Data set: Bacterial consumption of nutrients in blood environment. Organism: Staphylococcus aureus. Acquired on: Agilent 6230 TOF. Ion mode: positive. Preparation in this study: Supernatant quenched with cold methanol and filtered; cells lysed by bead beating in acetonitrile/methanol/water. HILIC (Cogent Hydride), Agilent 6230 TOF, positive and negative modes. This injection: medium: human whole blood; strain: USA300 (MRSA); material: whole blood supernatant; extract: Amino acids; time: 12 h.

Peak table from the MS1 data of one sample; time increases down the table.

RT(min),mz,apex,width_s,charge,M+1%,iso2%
13.86,158.968,8.9e3,13,-,-,-
13.86,399.242,7.6e3,13,-,-,-
13.86,459.311,7.0e3,14,-,-,-
13.86,520.344,7.0e3,88,-,-,-
13.88,127.069,2.8e4,15,-,-,-
13.88,302.970,8.2e3,13,-,-,-
13.90,281.151,9.8e3,14,-,-,-
13.90,115.081,9.6e3,61,-,-,-
13.90,576.308,7.2e3,17,-,-,-
13.91,281.156,1.0e4,26,-,-,-
13.91,268.251,9.2e3,20,-,-,-
13.91,192.056,8.7e3,34,-,-,-
13.91,199.132,7.3e3,33,-,-,-
13.93,238.115,9.9e3,19,-,-,-
13.93,384.541,9.5e3,16,-,-,-
13.95,151.626,2.0e4,24,-,-,-
13.95,142.077,7.5e3,14,-,-,-
13.95,296.160,6.7e3,14,-,-,-
13.96,233.084,1.2e4,18,-,-,-
13.96,252.022,9.8e3,19,-,-,-
13.96,189.060,9.0e3,37,-,-,-
13.96,281.249,8.1e3,23,-,-,-
13.96,158.080,7.7e3,7,-,-,-
13.98,249.105,1.3e4,11,-,-,-
13.98,84.995,1.1e4,58,-,-,-
13.98,297.148,7.1e3,7,-,-,-
14.00,254.237,2.0e4,18,-,-,-
14.00,293.148,1.9e4,20,-,-,-
14.00,276.216,6.8e3,29,-,-,-
14.00,255.232,6.8e3,5,-,-,-
14.00,323.160,6.8e3,9,-,-,-
14.01,285.100,1.1e4,28,-,-,-
14.01,170.076,8.8e3,10,-,-,-
14.01,262.094,8.6e3,22,-,-,-
14.01,323.172,7.2e3,9,-,-,-
14.03,309.137,1.0e4,13,-,-,-
14.03,188.060,8.3e3,26,-,-,-
14.03,272.091,8.1e3,24,-,-,-
14.03,219.061,6.8e3,21,-,-,-
14.05,277.142,8.7e3,13,-,-,-
14.05,339.180,7.1e3,11,-,-,-
14.06,76.038,1.3e4,14,-,-,-
14.06,238.118,8.8e3,9,-,-,-
14.08,113.048,7.5e3,16,-,-,-
14.10,295.154,3.0e4,155,-,-,-
14.10,311.152,2.0e4,80,-,-,-
14.10,249.109,1.4e4,58,-,-,-
14.10,252.987,1.4e4,48,-,-,-
14.10,232.109,1.0e4,23,-,-,-
14.10,307.139,8.9e3,20,-,-,-
14.10,203.100,8.0e3,16,-,-,-
14.10,249.182,7.1e3,16,-,-,-
14.11,322.191,1.6e4,47,-,-,-
14.13,279.211,7.5e3,30,-,-,-
14.13,399.245,7.1e3,21,-,-,-
14.13,86.094,6.7e3,174,-,-,-
14.18,235.122,1.6e4,26,-,-,-
14.20,263.167,1.0e4,18,-,-,-
14.20,297.154,8.0e3,8,-,-,-
14.20,297.280,7.6e3,22,-,-,-
14.21,279.140,1.3e4,9,-,-,-
14.21,159.000,9.2e3,6,-,-,-
14.23,247.191,1.0e4,29,-,-,-
14.23,263.171,9.9e3,43,-,-,-
14.23,230.175,7.7e3,109,-,-,-
14.23,272.088,7.4e3,7,-,-,-
14.23,193.153,7.3e3,13,-,-,-
14.25,293.146,2.0e4,35,-,-,-
14.25,175.029,1.2e4,14,-,-,-
14.25,309.143,1.1e4,28,-,-,-
14.26,228.098,1.8e4,6,-,-,-
14.26,171.091,1.5e4,68,-,-,-
14.26,229.053,1.1e4,60,-,-,-
14.26,285.102,1.1e4,32,-,-,-
14.26,172.086,7.5e3,8,-,-,-
14.30,182.102,2.1e4,23,-,-,-
14.30,262.098,9.9e3,24,-,-,-
14.30,351.180,8.5e3,24,-,-,-
14.30,305.126,8.2e3,9,-,-,-
14.31,327.113,8.5e3,8,-,-,-
14.31,67.522,6.7e3,19,-,-,-
14.33,254.111,8.3e3,21,-,-,-
14.33,199.133,8.0e3,17,-,-,-
14.33,273.085,6.8e3,7,-,-,-
14.35,193.089,2.2e4,155,-,-,-
14.35,203.096,7.7e3,13,-,-,-
14.36,381.215,7.8e3,279,-,-,-
14.38,191.063,7.1e3,41,-,-,-
14.38,104.060,6.7e3,11,-,-,-
14.40,279.145,1.3e4,23,-,-,-
14.40,233.086,1.2e4,10,-,-,-
14.40,277.147,9.2e3,10,-,-,-
14.41,56.975,9.2e3,69,-,-,-
14.41,351.184,7.9e3,9,-,-,-
14.43,271.107,1.5e4,59,-,-,-
14.43,272.091,7.8e3,33,-,-,-
14.43,276.083,7.3e3,43,-,-,-
14.43,179.539,6.8e3,17,-,-,-
14.46,134.084,1.8e4,161,-,-,-
14.46,305.125,8.1e3,7,-,-,-
14.46,297.149,7.1e3,8,-,-,-
14.48,327.076,9.7e3,10,-,-,-
14.48,307.261,9.6e3,10,-,-,-
14.48,307.138,9.1e3,27,-,-,-
14.48,789.368,9.1e3,311,-,-,-
14.48,218.153,6.8e3,8,-,-,-
14.50,295.206,1.7e4,50,-,-,-
14.50,222.112,9.8e3,5,-,-,-
14.50,113.048,7.8e3,19,-,-,-
14.51,182.106,2.3e4,10,-,-,-
14.51,238.115,1.1e4,51,-,-,-
14.51,302.966,8.1e3,29,-,-,-
14.53,323.176,7.4e3,23,-,-,-
14.55,228.098,1.9e4,18,-,-,-
14.55,311.153,1.8e4,76,-,-,-
14.55,399.261,7.3e3,8,-,-,-
14.56,232.109,9.6e3,7,-,-,-
14.58,188.058,8.6e3,31,-,-,-
14.58,199.132,7.2e3,14,-,-,-
14.58,297.146,6.9e3,7,-,-,-
14.60,293.146,2.0e4,36,-,-,-
14.60,158.155,1.2e4,175,-,-,-
14.60,281.157,1.1e4,23,-,-,-
14.60,251.176,8.5e3,28,-,-,-
14.60,216.075,8.0e3,9,-,-,-
14.60,323.171,7.9e3,8,-,-,-
14.60,113.052,6.9e3,17,-,-,-
14.61,115.081,1.1e4,74,-,-,-
14.61,222.108,9.7e3,8,-,-,-
14.63,192.058,8.6e3,7,-,-,-
14.63,228.197,8.4e3,138,-,-,-
14.65,246.068,1.4e4,36,-,-,-
14.66,216.072,8.6e3,11,-,-,-
14.68,263.167,1.1e4,10,-,-,-
14.68,158.967,1.0e4,26,-,-,-
14.68,291.112,7.0e3,22,-,-,-
14.71,307.136,9.5e3,8,-,-,-
14.71,305.130,8.4e3,16,-,-,-
14.71,254.108,8.0e3,21,-,-,-
14.73,171.089,1.2e4,8,-,-,-
14.73,265.176,1.1e4,131,-,-,-
14.73,142.081,8.1e3,69,-,-,-
14.73,339.209,7.5e3,15,-,-,-
14.73,273.091,7.1e3,11,-,-,-
14.75,297.152,8.0e3,19,-,-,-
14.75,323.044,7.9e3,58,-,-,-
14.75,279.212,6.8e3,7,-,-,-
14.76,203.058,1.4e4,12,-,-,-
14.76,222.110,1.1e4,14,-,-,-
14.76,170.079,9.9e3,24,-,-,-
14.76,315.030,8.3e3,60,-,-,-
14.76,192.074,7.7e3,9,-,-,-
14.80,264.218,1.1e4,12,-,-,-
14.80,263.171,1.1e4,11,-,-,-
14.80,142.077,8.4e3,31,-,-,-
14.80,62.025,7.0e3,106,-,-,-
14.81,76.035,1.4e4,50,-,-,-
14.81,223.093,1.4e4,14,-,-,-
14.83,223.097,1.4e4,12,-,-,-
14.83,276.084,7.5e3,28,-,-,-
14.83,453.214,6.8e3,207,-,-,-
14.85,112.554,1.0e4,23,-,-,-
14.86,228.100,2.0e4,78,-,-,-
14.88,251.121,2.0e4,17,-,-,-
14.90,250.181,2.7e4,123,-,-,-
14.90,252.987,1.2e4,31,-,-,-
14.90,281.151,9.9e3,7,-,-,-
14.90,219.059,7.6e3,75,-,-,-
14.90,335.188,6.7e3,16,-,-,-
14.91,246.123,9.5e3,33,-,-,-
14.91,305.125,8.9e3,27,-,-,-
14.91,413.226,7.2e3,50,-,-,-
14.93,203.061,1.4e4,21,-,-,-
14.93,112.551,1.1e4,15,-,-,-
14.93,273.087,7.5e3,12,-,-,-
14.93,203.102,7.3e3,7,-,-,-
14.93,291.113,6.9e3,17,-,-,-
14.95,280.172,7.8e3,7,-,-,-
14.96,127.049,2.8e4,26,-,-,-
14.96,250.105,8.8e3,6,-,-,-
14.96,153.074,8.6e3,132,-,-,-
14.98,84.995,1.2e4,17,-,-,-
14.98,273.168,7.0e3,126,-,-,-
15.00,279.146,1.4e4,18,-,-,-
15.00,266.160,7.3e3,11,-,-,-
15.01,233.083,1.2e4,8,-,-,-
15.01,200.029,1.0e4,14,-,-,-
15.01,176.141,7.0e3,278,-,-,-
15.03,203.063,1.5e4,5,-,-,-
15.03,158.968,8.9e3,7,-,-,-
15.08,303.094,8.7e3,12,-,-,-
15.10,271.107,1.5e4,41,-,-,-
15.10,188.056,8.3e3,10,-,-,-
15.11,351.182,8.2e3,29,-,-,-
15.11,224.012,7.6e3,11,-,-,-
15.11,280.167,7.2e3,9,-,-,-
15.13,327.140,7.7e3,7,-,-,-
15.13,323.174,7.2e3,10,-,-,-
15.16,249.106,1.4e4,44,-,-,-
15.16,189.061,8.1e3,32,-,-,-
15.16,291.111,6.8e3,12,-,-,-
15.18,170.077,9.1e3,9,-,-,-
15.21,175.029,1.1e4,8,-,-,-
15.21,262.096,1.0e4,54,-,-,-
15.21,307.138,9.2e3,8,-,-,-
15.21,216.078,7.8e3,35,-,-,-
15.23,222.110,9.7e3,21,-,-,-
15.25,251.122,1.8e4,32,-,-,-
15.25,203.065,1.4e4,8,-,-,-
15.25,200.025,9.7e3,12,-,-,-
15.28,92.067,1.6e4,376,-,-,-
15.28,223.097,1.5e4,42,-,-,-
15.28,263.170,9.6e3,38,-,-,-
15.28,399.247,8.6e3,43,-,-,-
15.28,351.184,8.2e3,12,-,-,-
15.28,192.080,7.8e3,10,-,-,-
15.30,127.049,2.9e4,9,-,-,-
15.30,293.144,1.9e4,19,-,-,-
15.30,249.185,1.4e4,90,-,-,-
15.30,213.103,1.1e4,126,-,-,-
15.30,281.156,1.0e4,16,-,-,-
15.30,335.038,8.1e3,6,-,-,-
15.31,322.190,1.7e4,81,-,-,-
15.31,273.084,7.7e3,6,-,-,-
15.31,297.150,7.5e3,16,-,-,-
15.33,215.120,2.3e4,122,-,-,-
15.33,236.088,9.1e3,10,-,-,-
15.33,280.175,8.9e3,13,-,-,-
15.33,199.126,7.6e3,5,-,-,-
15.33,520.344,7.4e3,57,-,-,-
15.35,112.552,1.1e4,9,-,-,-
15.35,305.127,8.9e3,25,-,-,-
15.35,142.081,7.2e3,9,-,-,-
15.35,266.161,7.1e3,7,-,-,-
15.36,172.129,6.9e3,63,-,-,-
15.38,295.206,1.8e4,52,-,-,-
15.38,279.148,1.4e4,10,-,-,-
15.38,327.076,9.8e3,30,-,-,-
15.38,251.176,7.2e3,9,-,-,-
15.38,296.159,6.9e3,14,-,-,-
15.40,383.152,2.2e4,78,-,-,-
15.41,307.140,9.0e3,11,-,-,-
15.43,178.125,3.1e4,164,-,-,-
15.43,351.180,8.8e3,8,-,-,-
15.45,235.122,1.5e4,24,-,-,-
15.45,291.110,7.0e3,7,-,-,-
15.46,213.146,1.0e4,106,-,-,-
15.46,257.131,9.0e3,89,-,-,-
15.48,307.136,9.0e3,7,-,-,-
15.51,61.008,3.5e4,16,-,-,-
15.51,293.149,1.9e4,23,-,-,-
15.53,213.103,1.1e4,12,-,-,-
15.55,182.991,8.8e3,34,-,-,-
15.55,216.082,7.3e3,7,-,-,-
15.56,262.091,9.2e3,7,-,-,-
15.56,263.174,7.8e3,12,-,-,-
15.58,222.107,1.0e4,11,-,-,-
15.60,170.078,1.0e4,22,-,-,-
15.60,113.047,7.8e3,63,-,-,-
15.61,490.225,7.4e3,113,-,-,-
15.61,399.247,7.4e3,14,-,-,-
15.63,135.014,1.0e4,415,-,-,-
15.63,142.079,7.5e3,10,-,-,-
15.65,293.042,6.7e3,18,-,-,-
15.66,182.105,2.2e4,12,-,-,-
15.66,249.098,1.2e4,14,-,-,-
15.66,279.153,7.8e3,16,-,-,-
15.66,204.545,7.6e3,408,-,-,-
15.68,327.082,1.2e4,7,-,-,-
15.68,222.102,9.9e3,15,-,-,-
15.68,199.131,7.5e3,33,-,-,-
15.70,232.104,1.2e4,28,-,-,-
15.70,192.058,1.1e4,44,-,-,-
15.70,176.042,1.0e4,413,-,-,-
15.70,115.552,7.0e3,52,-,-,-
15.71,199.026,2.8e4,8,-,-,-
15.71,269.035,2.0e4,524,-,-,-
15.71,203.061,2.0e4,42,-,-,-
15.71,171.077,1.0e4,4,-,-,-
15.71,272.090,1.0e4,67,-,-,-
15.71,179.541,9.1e3,240,-,-,-
15.71,113.046,8.3e3,25,-,-,-
15.73,271.099,1.5e4,33,-,-,-
15.73,205.054,1.4e4,15,-,-,-
15.73,270.111,1.3e4,160,-,-,-
15.73,335.037,1.2e4,270,-,-,-
15.73,345.017,7.3e3,14,-,-,-
15.73,147.009,7.3e3,51,-,-,-
15.73,389.036,6.8e3,20,-,-,-
15.75,228.099,2.8e4,23,-,-,-
15.75,233.077,1.4e4,12,-,-,-
15.75,310.059,1.2e4,469,-,-,-
15.75,273.084,9.7e3,5,-,-,-
15.75,172.088,9.0e3,87,-,-,-
15.75,216.075,8.7e3,25,-,-,-
15.75,520.344,7.1e3,53,-,-,-
15.76,302.969,1.2e4,65,-,-,-
15.76,315.029,1.1e4,30,-,-,-
15.76,189.060,7.4e3,38,-,-,-
15.76,133.559,6.8e3,155,-,-,-
15.76,204.035,6.7e3,14,-,-,-
15.78,263.090,1.9e4,106,-,-,-
15.78,248.089,1.4e4,13,-,-,-
15.78,313.994,1.4e4,77,-,-,-
15.78,188.057,1.2e4,50,-,-,-
15.78,56.974,1.0e4,107,-,-,-
15.78,172.085,1.0e4,21,-,-,-
15.78,277.097,8.4e3,25,-,-,-
15.78,345.013,7.6e3,86,-,-,-
15.80,199.023,2.9e4,8,-,-,-
15.80,104.060,7.4e3,54,-,-,-
15.81,127.032,3.9e4,61,-,-,-
15.81,127.069,3.2e4,61,-,-,-
15.81,262.094,1.4e4,9,-,-,-
15.81,172.030,1.3e4,218,-,-,-
15.81,419.973,9.3e3,480,-,-,-
15.81,272.966,8.4e3,149,-,-,-
15.81,276.084,8.3e3,9,-,-,-
15.81,362.979,7.8e3,6,-,-,-
15.81,158.080,7.8e3,11,-,-,-
15.83,203.059,1.8e4,13,-,-,-
15.83,249.090,1.0e4,18,-,-,-
15.83,192.099,7.8e3,37,-,-,-
15.85,76.036,1.5e4,63,-,-,-
15.85,112.554,1.3e4,71,-,-,-
15.85,170.073,1.1e4,17,-,-,-
15.85,352.963,7.3e3,34,-,-,-
15.85,154.071,7.1e3,35,-,-,-
15.86,241.102,3.8e4,32,-,-,-
15.86,175.027,1.3e4,41,-,-,-
15.86,149.579,1.2e4,295,-,-,-
15.86,233.112,1.1e4,9,-,-,-
15.86,236.097,9.9e3,11,-,-,-
15.86,142.074,9.6e3,43,-,-,-
15.86,287.077,7.7e3,7,-,-,-
15.88,285.094,1.1e4,35,-,-,-
15.88,171.077,9.7e3,7,-,-,-
15.88,209.184,7.9e3,15,-,-,-
15.88,276.995,6.7e3,18,-,-,-
15.90,293.107,1.9e4,127,-,-,-
15.90,251.110,8.6e3,17,-,-,-
15.90,952.389,7.9e3,349,-,-,-
15.90,147.006,6.7e3,14,-,-,-
15.91,199.019,2.8e4,10,-,-,-
15.91,248.088,1.4e4,11,-,-,-
15.91,204.029,7.6e3,27,-,-,-
15.93,307.121,1.2e4,44,-,-,-
15.93,273.077,1.0e4,18,-,-,-
15.93,219.139,7.1e3,27,-,-,-
15.95,132.074,2.8e4,6,-,-,-
16.00,305.111,1.2e4,41,-,-,-
16.01,303.092,1.4e4,34,-,-,-
16.01,262.085,1.1e4,8,-,-,-
16.01,321.027,8.5e3,54,-,-,-
16.03,352.958,7.2e3,27,-,-,-
16.03,316.977,6.7e3,28,-,-,-
16.05,233.056,1.8e4,25,-,-,-
16.05,818.359,1.0e4,398,-,-,-
16.05,175.028,9.8e3,90,-,-,-
16.05,362.977,7.7e3,9,-,-,-
16.05,251.237,7.7e3,322,-,-,-
16.06,127.045,3.2e4,12,-,-,-
16.06,147.004,7.0e3,27,-,-,-
16.08,182.100,2.2e4,9,-,-,-
16.10,159.006,1.9e4,30,-,-,-
16.10,76.036,1.6e4,86,-,-,-
16.11,323.043,1.9e4,312,-,-,-
16.11,276.215,7.0e3,66,-,-,-
16.13,233.107,1.2e4,20,-,-,-
16.13,115.081,1.2e4,23,-,-,-
16.18,132.078,2.6e4,21,-,-,-
16.18,159.009,1.8e4,31,-,-,-
16.18,272.094,8.7e3,22,-,-,-
16.18,252.123,6.9e3,10,-,-,-
16.20,462.215,8.7e3,356,-,-,-
16.20,235.132,7.7e3,10,-,-,-
16.20,413.226,7.5e3,68,-,-,-
16.21,322.184,1.7e4,36,-,-,-
16.21,277.097,7.3e3,17,-,-,-
16.23,262.088,1.2e4,29,-,-,-
16.23,337.054,1.2e4,123,-,-,-
16.23,287.092,1.2e4,8,-,-,-
16.23,313.998,9.6e3,18,-,-,-
16.23,249.087,8.5e3,12,-,-,-
16.23,178.120,8.4e3,7,-,-,-
16.25,232.103,1.0e4,18,-,-,-
16.25,142.073,9.0e3,8,-,-,-
16.25,336.323,7.5e3,265,-,-,-
16.25,362.983,6.9e3,19,-,-,-
16.26,619.615,9.7e3,352,-,-,-
16.26,113.048,7.7e3,14,-,-,-
16.26,209.184,7.3e3,34,-,-,-
16.28,170.076,1.2e4,48,-,-,-
16.28,222.107,1.1e4,28,-,-,-
16.28,291.094,1.1e4,73,-,-,-
16.30,189.058,7.4e3,11,-,-,-
16.31,305.107,1.2e4,9,-,-,-
16.33,104.099,1.4e4,9,-,-,-
16.33,248.083,1.4e4,75,-,-,-
16.33,204.026,7.8e3,19,-,-,-
